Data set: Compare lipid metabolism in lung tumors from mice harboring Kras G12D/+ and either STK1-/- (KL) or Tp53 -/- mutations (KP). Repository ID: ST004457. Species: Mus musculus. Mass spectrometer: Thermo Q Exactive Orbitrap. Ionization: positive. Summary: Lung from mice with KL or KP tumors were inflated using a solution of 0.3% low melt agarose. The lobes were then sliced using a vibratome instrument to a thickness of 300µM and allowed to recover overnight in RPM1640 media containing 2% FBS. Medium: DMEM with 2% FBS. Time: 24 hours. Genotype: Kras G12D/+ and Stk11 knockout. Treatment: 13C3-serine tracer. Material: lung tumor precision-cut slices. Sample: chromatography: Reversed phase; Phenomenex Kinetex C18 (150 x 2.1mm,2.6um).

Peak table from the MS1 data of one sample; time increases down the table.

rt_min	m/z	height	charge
12.86	1565.234	3.7e6	1
12.86	1584.190	2.3e6	1
12.86	1110.787	9.3e5	1
12.86	1550.153	7.4e5	-
12.87	1557.231	6.7e6	1
12.87	1573.262	6.5e6	1
12.87	766.611	4.8e6	-
12.87	1560.236	3.0e6	-
12.87	1563.220	2.1e6	1
12.87	655.566	1.6e6	-
12.87	1542.144	1.3e6	1
12.87	1529.236	1.2e6	-
12.87	758.606	1.2e6	-
12.88	716.559	2.4e6	-
12.88	1589.236	1.5e6	1
12.89	1608.247	4.6e6	-
12.89	1532.255	1.5e6	1
12.89	592.566	1.3e6	-
12.89	1587.205	1.1e6	-
12.89	861.617	1.1e6	-
12.89	605.531	1.0e6	-
12.90	769.622	8.9e6	1
12.90	1545.231	2.8e6	1
12.90	1596.315	1.5e6	1
12.90	614.514	1.3e6	-
12.90	1571.245	1.3e6	1
12.90	574.556	1.3e6	1
12.90	656.569	1.0e6	-
12.90	628.603	8.1e5	-
12.90	1676.257	8.0e5	-
12.91	1649.294	3.9e6	1
12.91	767.615	2.9e6	-
12.91	717.562	1.2e6	-
12.92	1607.244	3.8e6	-
12.92	860.614	1.5e6	-
12.92	1591.246	1.3e6	1
12.92	818.566	1.1e6	-
12.92	805.680	9.8e5	1
12.92	1609.252	2.7e6	1
12.92	1356.910	1.5e6	1
12.92	1530.240	1.2e6	1
12.92	1567.242	1.1e6	-
12.92	646.541	8.6e5	-
12.93	946.719	5.9e6	1
12.94	938.663	1.7e6	-
12.94	644.582	1.1e6	-
12.95	782.596	2.3e6	-
12.95	805.595	2.0e6	-
12.95	849.624	1.7e6	-
12.95	1155.973	1.2e6	1
12.95	770.559	1.2e6	-
12.96	1020.802	2.1e6	1
12.96	605.454	1.5e6	1
12.96	774.637	1.0e6	-
12.96	1625.293	9.4e5	-
12.96	507.477	9.0e5	-
12.96	1603.241	8.2e5	-
12.97	785.588	1.6e6	-
12.97	716.523	1.2e6	-
12.97	525.488	1.2e6	-
12.97	741.526	8.2e5	-
12.97	542.514	8.2e5	-
12.97	994.716	7.7e5	-
12.97	939.667	7.7e5	-
12.98	1339.883	7.2e6	1
12.98	694.650	5.5e6	-
12.98	863.635	3.2e6	-
12.98	954.724	2.0e6	1
12.98	820.585	2.0e6	1
12.98	1136.804	1.6e6	1
12.98	790.575	1.6e6	1
12.98	1361.866	7.9e5	-
12.99	810.638	9.4e5	-
12.99	618.582	3.7e6	1
12.99	828.692	3.7e6	1
12.99	670.540	8.6e5	-
12.99	756.702	8.4e5	-
13.00	758.711	7.6e6	1
13.00	862.632	6.0e6	-
13.00	621.485	4.4e6	1
13.00	718.597	3.6e6	1
13.00	600.571	3.5e6	1
13.00	760.621	3.1e6	-
13.00	926.729	2.7e6	-
13.00	708.557	2.4e6	-
13.00	573.488	2.0e6	1
13.00	590.514	1.9e6	1
13.00	826.632	1.8e6	1
13.00	723.554	1.4e6	-
13.00	868.724	1.3e6	-
13.00	566.514	1.2e6	-
13.00	1626.297	8.2e5	-
13.00	852.713	7.8e5	-
13.00	735.608	7.8e5	-
13.00	701.570	7.5e5	-
13.00	743.577	7.4e5	-
13.01	679.469	3.2e6	1
13.01	1000.833	1.4e6	1
13.01	683.560	9.1e5	-
13.01	944.770	8.1e5	-
13.01	704.578	7.9e5	-
13.01	916.670	7.8e5	-
13.02	914.664	3.6e6	-
13.02	799.642	3.4e6	1
13.02	1548.195	8.8e5	-
13.02	789.547	8.8e5	-
13.02	766.538	8.0e5	-
13.03	695.653	2.6e6	1
13.04	888.648	4.5e6	1
13.04	846.601	3.6e6	1
13.04	809.653	2.0e6	-
13.04	913.805	1.9e6	-
13.04	581.493	1.7e6	1
13.04	806.607	1.1e6	-
13.04	927.733	1.1e6	-
13.04	562.556	8.7e5	-
13.04	780.553	8.0e5	-
13.05	923.781	6.6e6	1
13.05	951.820	3.4e6	-
13.05	846.621	1.8e6	-
13.05	804.626	1.5e6	-
13.05	640.529	9.0e5	-
13.05	580.566	8.6e5	-
13.05	531.462	8.5e5	-
13.06	976.833	2.9e6	1
13.06	813.621	1.7e6	-
13.06	872.637	1.5e6	1
13.06	941.700	1.4e6	1
13.06	925.726	4.2e6	-
13.06	790.559	4.1e6	-
13.06	864.707	3.5e6	1
13.06	912.802	2.2e6	-
13.06	767.578	2.2e6	-
13.06	815.554	9.6e5	-
13.06	844.605	9.1e5	-
13.06	640.603	8.4e5	-
13.07	820.739	8.7e5	-
13.08	758.222	5.3e6	1
13.08	950.817	5.0e6	-
13.08	848.652	3.6e6	1
13.08	975.742	2.4e6	1
13.08	821.650	2.0e6	1
13.08	840.574	9.6e5	-
13.08	647.544	8.2e5	-
13.09	804.591	3.5e6	-
13.09	813.548	1.6e6	-
13.09	875.710	1.4e6	1
13.09	934.786	8.7e5	-
13.09	869.726	8.5e5	-
13.09	844.584	7.7e5	-
13.10	655.470	4.0e6	1
13.10	829.679	1.2e6	-
13.10	646.540	1.2e6	-
13.11	592.530	5.4e6	1
13.11	756.591	4.0e6	1
13.11	689.644	3.1e6	1
13.11	756.552	2.7e6	1
13.11	929.835	2.0e6	1
13.11	878.684	1.7e6	1
13.11	700.557	1.6e6	-
13.11	931.772	8.1e5	-
13.11	786.638	7.9e5	-
13.12	798.638	7.1e6	-
13.12	886.630	9.7e5	-
13.12	832.776	7.6e5	-
13.12	859.666	7.5e5	-
13.13	810.682	3.2e6	-
13.13	650.522	1.8e6	-
13.13	1048.758	1.8e6	1
13.13	780.626	1.8e6	1
13.13	793.594	1.3e6	-
13.13	754.537	9.9e5	-
13.13	1232.003	9.4e5	1
13.13	719.542	8.4e5	-
13.13	770.651	8.3e5	-
13.13	793.570	8.3e5	-
13.13	667.529	7.4e6	1
13.13	782.597	5.6e6	1
13.13	642.545	5.5e6	1
13.13	694.598	4.8e6	1
13.13	840.693	1.2e6	-
13.13	577.480	1.2e6	-
13.13	622.540	1.1e6	-
13.13	705.485	7.7e5	-
13.13	623.544	7.4e5	-
13.14	689.511	5.4e6	1
13.14	666.579	5.2e6	1
13.14	699.553	3.5e6	-
13.14	624.520	2.5e6	-
13.14	1208.003	1.4e6	1
13.14	847.625	1.2e6	-
13.14	978.845	1.1e6	-
13.14	765.679	9.5e5	-
13.15	790.693	5.6e6	1
13.15	631.470	5.3e6	1
13.15	798.601	4.5e6	-
13.15	649.519	4.2e6	-
13.15	812.543	2.9e6	-
13.15	677.571	1.9e6	1
13.15	624.556	1.2e6	-
13.15	533.493	1.2e6	-
13.15	1193.825	1.0e6	1
13.15	770.562	1.0e6	-
13.15	796.739	8.8e5	-
13.16	948.734	2.8e6	1
13.16	984.895	9.3e5	-
13.16	670.598	8.9e5	-
13.16	910.822	8.1e5	-
13.17	706.575	3.6e6	1
13.18	1122.774	3.9e6	1
13.18	791.562	2.5e6	-
13.18	1626.361	1.2e6	1
13.18	1177.830	1.1e6	-
13.18	1024.757	9.1e5	-
13.19	802.632	9.0e6	1
13.19	836.669	4.7e6	-
13.19	770.604	2.2e6	1
13.19	902.758	1.9e6	-
13.19	764.676	1.8e6	-
13.19	839.553	9.9e5	-
13.19	678.506	8.7e5	-
13.20	872.616	2.9e6	1
13.20	992.761	9.7e5	1
13.20	1544.256	9.6e5	-
13.20	975.754	2.4e6	1
13.20	1178.834	8.0e5	-
13.21	914.663	6.7e6	1
13.21	1341.898	1.6e6	1
13.21	903.762	1.6e6	-
13.21	1595.276	8.8e5	-
13.22	681.485	1.5e6	1
13.23	954.849	3.2e6	1
13.23	672.556	1.5e6	1
13.23	762.528	1.3e6	-
13.23	951.742	1.1e6	-
13.23	860.806	1.1e6	1
13.24	882.791	9.4e6	1
13.24	665.511	8.0e6	1
13.24	618.545	6.7e6	1
13.24	888.801	5.5e6	-
13.24	611.560	3.8e6	1
13.24	960.735	2.6e6	1
13.24	620.597	2.2e6	1
13.24	651.553	2.2e6	1
13.24	1000.759	1.9e6	1
13.24	834.754	1.7e6	-
13.24	1098.773	1.7e6	1
13.24	784.584	1.0e6	-
13.24	808.613	9.0e5	-
13.24	904.766	8.1e5	-
13.25	802.573	3.0e6	1
13.25	699.256	2.0e6	1
13.25	723.684	2.0e6	1
13.25	851.710	1.3e6	-
13.25	890.808	1.3e6	-
13.25	693.545	1.3e6	-
13.25	837.670	1.2e6	-
13.25	871.715	1.1e6	1
13.25	708.544	1.1e6	-
13.25	853.650	1.0e6	-
13.25	647.601	9.3e5	-
13.25	608.526	8.5e5	-
13.25	561.524	8.5e5	-
13.26	664.623	7.4e6	1
13.26	806.606	4.1e6	-
13.26	698.254	2.4e6	-
13.26	949.794	1.8e6	-
13.26	613.519	9.2e5	-
13.26	819.694	7.7e5	-
13.26	763.531	7.5e5	-
13.27	666.545	2.0e6	-
13.27	1276.354	1.9e6	1
13.27	835.758	1.1e6	-
13.27	875.779	1.0e6	-
13.27	952.744	9.9e5	-
13.27	906.791	9.5e5	1
13.27	657.485	8.5e5	-
13.27	641.512	5.4e6	1
13.27	901.725	3.8e6	1
13.27	855.740	2.8e6	1
13.27	1278.352	2.5e6	1
13.27	626.572	1.3e6	-
13.27	917.700	1.1e6	-
13.27	903.811	1.0e6	-
13.27	812.617	1.0e6	-
13.27	877.724	8.8e5	-
13.27	581.514	7.8e5	-
13.27	858.790	7.4e5	-
13.28	598.540	8.6e6	1
13.28	563.503	8.6e6	1
13.28	616.530	7.8e6	1
13.28	619.529	7.6e6	1
13.28	766.655	6.2e6	1
13.28	775.668	3.9e6	1
13.28	996.801	3.8e6	1
13.28	722.680	3.3e6	-
13.28	1136.803	3.2e6	1
13.28	776.643	3.1e6	-
13.28	846.637	2.9e6	1
13.28	806.647	1.5e6	-
13.28	632.597	1.3e6	1
13.28	604.602	1.2e6	1
13.28	648.556	1.0e6	-
13.28	933.810	1.0e6	-
13.28	746.624	9.8e5	-
13.28	622.614	8.2e5	-
13.28	840.706	7.6e5	-
13.29	1074.773	3.8e6	1
13.30	669.545	1.2e6	-
13.30	614.587	1.1e6	-
13.30	1567.253	1.0e6	1
13.30	1612.318	9.5e5	-
13.30	1591.253	8.8e5	-
13.30	540.535	8.8e5	-
13.31	686.571	9.1e6	1
13.31	745.622	2.4e6	-
13.31	718.609	2.0e6	1
13.31	828.646	1.5e6	-
13.31	826.626	1.0e6	-
13.31	651.535	8.6e5	-
13.31	777.648	7.4e5	-
13.32	801.685	7.0e6	1
13.32	1574.330	6.5e6	1
13.32	850.668	3.2e6	1
13.32	682.634	9.9e5	1
13.33	1521.230	1.3e6	1
13.33	1654.326	8.2e5	-
13.33	1561.299	7.6e5	1
13.34	792.670	7.1e6	1
13.34	630.618	1.6e6	1
13.34	648.629	1.5e6	-
13.34	1637.333	1.0e6	-
13.34	1587.315	9.5e5	-
13.34	839.700	8.8e5	-
13.34	1520.218	7.9e5	-
13.35	1625.349	1.7e6	-
13.35	1545.230	1.1e6	1
13.36	1547.245	2.9e6	1
13.36	1632.381	1.4e6	-
13.36	1617.268	1.1e6	-
13.36	1588.319	1.1e6	-
13.37	630.546	1.3e6	-
13.37	1638.344	1.1e6	-
13.37	631.548	1.0e6	-
13.38	1635.419	1.8e6	1
13.38	830.606	1.7e6	1
13.38	1573.258	1.2e6	-
13.38	832.655	1.0e6	-
13.38	1586.322	9.3e5	-
13.39	1593.267	1.9e6	1
13.39	748.586	1.5e6	-
13.39	1638.858	8.1e5	-
13.39	1576.281	7.7e5	-
13.40	576.571	5.5e6	1
13.40	594.582	4.7e6	1
13.40	818.698	3.0e6	-
13.40	1603.307	1.7e6	1
13.40	1679.340	1.1e6	1
13.40	837.672	5.5e6	-
13.40	1648.342	1.8e6	1
13.40	552.571	1.2e6	-
13.40	1637.425	1.1e6	-
13.40	1550.255	8.2e5	-
13.41	1026.774	1.4e6	-
13.41	1575.274	1.1e6	-
13.41	1232.014	8.9e5	-
13.42	851.640	2.9e6	1
13.42	620.533	1.7e6	-
13.42	833.156	1.4e6	-
13.42	1595.277	1.3e6	-
13.42	1519.212	1.1e6	-
13.42	753.563	9.3e5	-
13.42	1637.852	8.6e5	-
13.42	749.589	7.8e5	-
13.43	795.611	8.0e5	-
13.44	848.650	3.9e6	1
13.44	618.545	3.0e6	-
13.44	542.514	1.4e6	-
13.44	525.488	1.3e6	-
13.44	838.677	1.2e6	-
13.44	1027.777	9.4e5	-
13.45	824.614	6.8e6	1
13.45	756.589	3.9e6	1
13.45	788.616	3.9e6	-
13.45	749.626	1.5e6	-
13.45	626.635	1.3e6	-
13.45	910.822	1.0e6	-
13.46	917.701	1.4e6	-
13.46	608.625	1.3e6	-
13.46	906.793	1.0e6	-
13.46	841.648	9.5e5	-
13.46	778.576	9.0e5	-
13.46	692.558	7.9e5	-
13.46	1051.780	7.5e5	-
13.46	839.554	7.4e5	-
13.47	794.605	9.6e5	-
13.47	744.554	9.3e5	-
13.47	846.622	8.5e5	-
13.47	796.584	1.0e6	-
13.47	808.615	1.0e6	-
